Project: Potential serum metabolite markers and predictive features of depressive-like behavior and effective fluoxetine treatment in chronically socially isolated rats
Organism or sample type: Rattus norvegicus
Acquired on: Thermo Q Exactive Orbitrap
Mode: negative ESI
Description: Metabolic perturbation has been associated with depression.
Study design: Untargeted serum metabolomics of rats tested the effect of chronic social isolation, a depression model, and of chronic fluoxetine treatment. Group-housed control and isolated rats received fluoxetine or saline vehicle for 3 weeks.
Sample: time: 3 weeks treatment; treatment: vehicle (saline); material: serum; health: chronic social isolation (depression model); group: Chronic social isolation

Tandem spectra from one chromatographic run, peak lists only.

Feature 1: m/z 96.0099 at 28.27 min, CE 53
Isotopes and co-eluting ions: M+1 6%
50.0033:32 50.5771:32 59.5437:34 63.8272:38 67.6239:35 68.0142:100 68.1999:35 77.3870:48 81.6915:40 93.7110:40 96.0102:51

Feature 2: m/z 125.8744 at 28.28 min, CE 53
57.1295:93 63.7986:87 66.1826:99 68.9220:90 80.9977:100 89.9705:89

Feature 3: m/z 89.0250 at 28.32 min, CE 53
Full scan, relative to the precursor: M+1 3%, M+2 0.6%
71.0139:4 87.0094:2 89.0252:100

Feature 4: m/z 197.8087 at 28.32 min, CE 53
87.3823:5 160.8431:37 162.8404:100 189.7654:6 197.8089:41

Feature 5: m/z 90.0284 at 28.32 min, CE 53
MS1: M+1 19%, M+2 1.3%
53.2472:10 85.9622:11 90.0285:100

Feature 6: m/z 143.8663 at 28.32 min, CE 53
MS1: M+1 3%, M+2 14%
75.1861:85 75.5900:94 88.6037:89 89.7081:86 116.7098:100 127.1938:90

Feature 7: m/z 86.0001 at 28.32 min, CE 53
68.7253:16 79.1424:18 86.0001:100

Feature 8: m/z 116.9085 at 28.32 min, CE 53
58.9000:21 73.0296:32 99.9269:100

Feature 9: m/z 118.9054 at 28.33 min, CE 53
62.6280:79 76.2204:82 77.5973:73 77.8095:91 78.1073:85 80.6106:76 83.9017:100 87.1129:78

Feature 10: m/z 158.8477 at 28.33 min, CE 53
58.9226:82 72.9809:91 79.1077:81 87.0474:79 87.1012:81 101.0048:87 110.9404:90 113.0884:100 116.0305:83 117.9461:81 118.9860:90 120.9337:92 121.8644:88 135.9350:100 135.9956:88 142.1244:84 143.8826:81 145.9291:83

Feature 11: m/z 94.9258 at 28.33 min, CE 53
51.8524:92 73.1573:100

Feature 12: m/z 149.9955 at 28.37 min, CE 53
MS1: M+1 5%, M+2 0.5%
79.0033:47 106.0061:73 136.1715:48 149.9954:100

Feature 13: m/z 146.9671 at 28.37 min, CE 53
56.0313:5 61.9882:100 89.0247:8 91.9743:8 102.9502:7

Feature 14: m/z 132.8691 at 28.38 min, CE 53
55.7744:17 59.6567:17 77.2994:21 104.8503:21 132.8692:100

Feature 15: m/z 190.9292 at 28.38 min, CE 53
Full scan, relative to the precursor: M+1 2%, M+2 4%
50.2758:47 55.1904:57 60.6421:54 62.0573:68 65.1693:60 87.8712:67 92.3047:54 102.9501:100 121.5254:59 156.3489:76 156.4500:62 182.6237:79

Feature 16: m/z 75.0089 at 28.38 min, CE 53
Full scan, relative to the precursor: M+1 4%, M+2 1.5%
52.7675:17 53.5093:18 56.7881:17 63.2759:15 75.0089:100

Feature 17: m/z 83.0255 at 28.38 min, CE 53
60.5360:22 62.3053:19 72.9866:29 83.0255:100

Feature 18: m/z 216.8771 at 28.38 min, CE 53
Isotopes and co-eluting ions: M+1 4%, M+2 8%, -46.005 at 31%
58.0167:55 61.9882:85 124.8925:100 126.9205:65

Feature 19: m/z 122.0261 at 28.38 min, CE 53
59.1866:30 60.2385:34 61.9883:100 79.0469:33 79.5271:39 102.2740:38 117.2893:46 119.8318:29

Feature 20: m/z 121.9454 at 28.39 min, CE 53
58.1627:26 61.9883:100 77.2836:27 78.8951:29 87.1267:25 90.9355:27 93.1507:28 94.8256:27

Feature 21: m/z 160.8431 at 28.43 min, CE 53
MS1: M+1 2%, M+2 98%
52.1968:8 59.8249:7 111.9007:8 114.5486:10 133.6633:7 148.5209:10 160.8432:100

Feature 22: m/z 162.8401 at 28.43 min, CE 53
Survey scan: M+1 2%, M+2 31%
50.1153:3 53.5499:3 54.1107:3 71.6763:3 78.3935:3 87.8368:4 98.0191:3 104.4412:3 106.4745:4 150.4926:3 162.8404:100

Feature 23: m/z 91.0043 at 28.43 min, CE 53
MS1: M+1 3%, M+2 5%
59.2215:77 60.7671:87 62.6077:84 68.4668:81 68.7405:81 71.2111:94 84.2321:100

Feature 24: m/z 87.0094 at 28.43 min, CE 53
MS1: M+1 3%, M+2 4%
58.3935:75 61.0837:49 65.7730:56 66.2150:48 73.3561:51 80.5264:54 85.4179:71 87.0095:100

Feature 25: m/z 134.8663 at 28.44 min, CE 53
50.0680:14 76.0411:17 87.0358:15 134.8667:100

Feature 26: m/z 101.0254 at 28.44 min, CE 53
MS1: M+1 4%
50.2004:78 54.0198:71 93.6748:86 99.1132:100

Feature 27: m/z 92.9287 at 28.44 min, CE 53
57.1107:59 58.3653:56 65.0146:100 73.4728:62 83.6381:63

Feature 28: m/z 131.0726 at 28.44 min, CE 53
51.0524:56 78.0513:66 86.9408:100 102.9065:62 120.0101:69

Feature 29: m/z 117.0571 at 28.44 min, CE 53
58.7720:21 68.6180:24 73.0942:28 77.2772:22 77.7927:21 78.2884:24 99.9270:100

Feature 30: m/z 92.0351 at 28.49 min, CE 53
92.0351:100

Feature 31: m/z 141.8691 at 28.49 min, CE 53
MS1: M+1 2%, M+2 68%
51.4345:76 62.5228:89 64.2093:86 66.6774:72 72.1311:87 82.3645:87 89.2090:76 106.4721:100 141.8686:100

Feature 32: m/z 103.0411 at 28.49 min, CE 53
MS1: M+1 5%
51.6643:75 53.4831:70 75.4314:100

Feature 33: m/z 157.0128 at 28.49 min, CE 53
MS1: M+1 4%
52.6746:51 55.1441:48 68.6605:51 71.3893:54 83.1290:49 89.0251:100 125.6798:64

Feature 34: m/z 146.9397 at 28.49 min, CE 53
55.8987:5 61.9883:100 69.8973:5 89.0250:6 95.1293:5 112.8610:5

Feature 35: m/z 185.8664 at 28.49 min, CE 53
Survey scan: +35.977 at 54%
52.9158:55 61.0086:54 61.9884:100 107.0606:66

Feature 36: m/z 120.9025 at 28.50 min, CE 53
70.9292:82 72.0136:84 84.0433:100 91.9050:93

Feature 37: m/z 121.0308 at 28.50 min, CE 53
50.8970:28 51.9850:27 65.9460:29 112.9511:37 121.0310:100

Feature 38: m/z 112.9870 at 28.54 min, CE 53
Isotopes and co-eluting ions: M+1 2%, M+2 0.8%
53.9272:9 58.7353:10 68.9958:100 75.7934:11 86.8129:12 102.6108:13

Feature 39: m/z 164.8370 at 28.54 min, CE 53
50.2457:16 54.0734:17 59.6746:15 59.7387:18 63.4376:17 113.4470:22 164.8375:100

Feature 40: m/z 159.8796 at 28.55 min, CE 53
76.9852:33 84.0795:30 141.8693:100 159.8798:99

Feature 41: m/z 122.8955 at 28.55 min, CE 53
53.4842:86 55.4023:89 65.7826:100 66.2139:93

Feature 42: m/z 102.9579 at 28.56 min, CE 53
56.9210:100 66.1916:94 75.5722:94 98.8156:97

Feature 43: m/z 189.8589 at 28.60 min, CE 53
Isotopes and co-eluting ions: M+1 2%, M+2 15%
61.9882:92 81.1061:14 126.8310:16 143.8664:100 161.8769:62

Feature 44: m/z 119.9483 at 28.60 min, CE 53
53.7066:8 54.7985:9 56.9382:9 61.9884:100 63.6085:8 106.2198:10

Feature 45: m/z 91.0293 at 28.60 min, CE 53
91.0297:100 91.4994:84

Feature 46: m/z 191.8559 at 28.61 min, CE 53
55.2648:27 58.3902:27 60.6648:25 61.9883:100 145.8631:59 163.8742:34

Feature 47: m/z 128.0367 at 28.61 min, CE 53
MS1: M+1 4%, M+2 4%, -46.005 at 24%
78.9744:88 79.5940:94 96.0813:100 114.1201:84

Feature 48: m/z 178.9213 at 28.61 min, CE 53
54.5715:22 56.3784:29 57.9754:100 83.3648:33 114.9379:45 138.0910:30

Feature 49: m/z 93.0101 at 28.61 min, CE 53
55.4189:50 56.6448:39 59.8481:41 65.0145:59 85.3269:43 87.4363:49 93.0105:100

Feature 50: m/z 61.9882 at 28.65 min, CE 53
61.9883:100

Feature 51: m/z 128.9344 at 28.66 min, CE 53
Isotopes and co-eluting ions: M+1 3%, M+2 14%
50.3086:53 70.2001:63 84.9438:100 117.7428:72

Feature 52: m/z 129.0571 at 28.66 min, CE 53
84.9437:100 91.9751:98 113.8638:62 117.9105:59 122.0814:63

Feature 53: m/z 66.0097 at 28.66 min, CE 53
53.1496:4 54.5330:4 62.2353:4 66.0098:100

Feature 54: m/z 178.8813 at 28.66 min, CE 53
57.9756:100 80.7213:25 80.8742:22 83.6347:22 122.5191:24

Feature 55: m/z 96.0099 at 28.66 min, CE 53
50.0032:58 55.9811:56 59.0048:51 68.0141:100

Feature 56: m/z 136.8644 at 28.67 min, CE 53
59.2522:68 60.3480:76 68.2057:70 71.7783:69 91.9743:77 136.8637:100

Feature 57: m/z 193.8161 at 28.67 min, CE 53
50.0288:41 66.5822:51 70.6774:43 85.2357:42 104.7157:54 158.8477:100 179.1560:49

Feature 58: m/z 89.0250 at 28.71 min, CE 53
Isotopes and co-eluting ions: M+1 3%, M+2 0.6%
71.0138:2 87.0094:2 89.0251:100

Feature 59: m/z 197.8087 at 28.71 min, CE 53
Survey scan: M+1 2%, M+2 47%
64.6368:5 70.8044:4 104.3644:5 126.3492:4 160.8435:25 162.8402:100 197.8088:34

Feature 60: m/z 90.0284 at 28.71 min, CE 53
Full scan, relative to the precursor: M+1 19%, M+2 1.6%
62.8611:12 65.3784:12 65.6611:11 90.0285:100
